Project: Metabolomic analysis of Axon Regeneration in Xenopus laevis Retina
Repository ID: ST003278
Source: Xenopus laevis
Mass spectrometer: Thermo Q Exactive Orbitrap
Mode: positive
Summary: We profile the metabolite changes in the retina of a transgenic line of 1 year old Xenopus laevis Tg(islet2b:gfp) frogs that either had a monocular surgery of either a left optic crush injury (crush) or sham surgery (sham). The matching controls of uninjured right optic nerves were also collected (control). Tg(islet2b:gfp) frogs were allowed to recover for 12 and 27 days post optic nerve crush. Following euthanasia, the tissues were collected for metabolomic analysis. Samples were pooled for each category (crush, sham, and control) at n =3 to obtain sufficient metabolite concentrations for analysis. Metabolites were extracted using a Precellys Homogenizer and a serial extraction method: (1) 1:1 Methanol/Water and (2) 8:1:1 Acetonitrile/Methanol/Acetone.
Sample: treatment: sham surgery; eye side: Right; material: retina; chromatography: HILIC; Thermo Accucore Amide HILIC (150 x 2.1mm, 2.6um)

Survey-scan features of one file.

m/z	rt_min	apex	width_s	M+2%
206.1019	0.38	1.3e5	7	-
301.0745	0.38	1.3e5	6	-
195.1488	0.38	1.3e5	4	-
600.4665	0.38	1.3e5	6	-
303.1407	0.38	1.1e5	3	-
97.0399	0.38	1.1e5	6	-
104.1036	0.38	1.1e5	7	-
511.0843	0.38	1.1e5	6	-
789.4436	0.38	1.1e5	6	-
432.2792	0.40	1.3e6	3	-
139.1227	0.40	1.2e6	3	-
155.1442	0.40	1.1e6	3	-
337.1455	0.40	9.8e5	3	-
365.1563	0.40	9.5e5	3	-
119.1179	0.40	7.5e5	3	-
215.1250	0.40	7.0e5	3	-
196.2056	0.40	7.0e5	3	-
318.2784	0.40	6.9e5	3	-
150.1275	0.40	6.9e5	3	-
160.1329	0.40	6.5e5	3	-
277.1134	0.40	6.4e5	3	-
141.1383	0.40	6.1e5	3	-
146.9800	0.40	6.1e5	3	-
342.3358	0.40	5.6e5	3	-
312.2889	0.40	5.6e5	3	-
296.2940	0.40	5.5e5	3	-
208.1175	0.40	5.4e5	3	-
308.2424	0.40	5.2e5	3	-
132.0030	0.40	5.1e5	4	-
270.2785	0.40	5.0e5	3	-
314.3045	0.40	4.9e5	3	-
242.2836	0.40	4.8e5	3	-
195.1224	0.40	4.5e5	3	-
277.1043	0.40	4.3e5	4	-
233.0780	0.40	4.2e5	4	-
212.1487	0.40	4.2e5	3	-
173.0781	0.40	4.1e5	3	-
153.1383	0.40	3.9e5	3	-
348.3252	0.40	3.8e5	3	-
255.1560	0.40	3.5e5	4	-
239.1483	0.40	3.3e5	3	-
414.3356	0.40	3.3e5	3	-
129.1385	0.40	3.3e5	3	-
270.3148	0.40	3.0e5	3	-
330.3147	0.40	2.9e5	3	-
564.3577	0.40	2.9e5	3	-
188.1641	0.40	2.9e5	4	-
302.2835	0.40	2.9e5	3	-
155.1540	0.40	2.9e5	3	-
114.1278	0.40	2.8e5	3	-
340.3202	0.40	2.8e5	4	-
158.1537	0.40	2.7e5	3	-
156.0418	0.40	2.6e5	3	-
659.3513	0.40	2.5e5	4	-
140.0679	0.40	2.3e5	7	-
122.0964	0.40	2.3e5	5	-
251.1847	0.40	2.3e5	4	-
240.9665	0.40	2.1e5	4	-
202.1798	0.40	2.0e5	4	-
342.1011	0.40	2.0e5	4	-
268.2111	0.40	1.9e5	3	-
121.9744	0.40	1.9e5	5	-
148.1329	0.40	1.9e5	6	-
172.9794	0.40	1.8e5	5	-
389.2499	0.40	1.8e5	3	-
169.1696	0.40	1.8e5	4	-
439.2211	0.40	1.8e5	5	-
90.9770	0.40	1.7e5	3	-
703.3776	0.40	1.7e5	3	-
120.0808	0.40	1.6e5	3	-
299.3053	0.40	1.6e5	4	-
271.2738	0.40	1.5e5	3	-
796.5394	0.40	1.5e5	3	-
525.2866	0.40	1.4e5	4	-
405.0523	0.40	1.4e5	4	-
354.2840	0.40	1.3e5	8	-
141.1020	0.40	1.3e5	5	-
143.1177	0.40	1.2e5	6	-
608.3835	0.40	1.2e5	3	-
106.0864	0.40	1.2e5	7	-
200.2004	0.40	1.1e5	7	-
116.1435	0.40	1.1e5	6	-
226.9510	0.40	1.1e5	8	-
807.4033	0.40	1.0e5	5	-
83.0608	0.43	1.2e6	3	-
414.3359	0.54	1.3e6	7	-
763.3787	0.54	1.3e6	8	-
146.0187	0.54	1.3e6	6	-
155.1541	0.54	1.2e6	6	-
786.4754	0.54	1.2e6	6	-
285.2898	0.54	1.2e6	6	-
481.2613	0.54	1.2e6	5	-
313.3207	0.54	1.2e6	5	-
251.1850	0.54	1.1e6	6	-
516.3886	0.54	1.1e6	5	-
405.2605	0.54	1.1e6	7	-
659.3524	0.54	1.1e6	5	-
387.0865	0.54	1.1e6	7	-
134.0963	0.54	1.0e6	9	-
205.1909	0.54	1.0e6	5	-
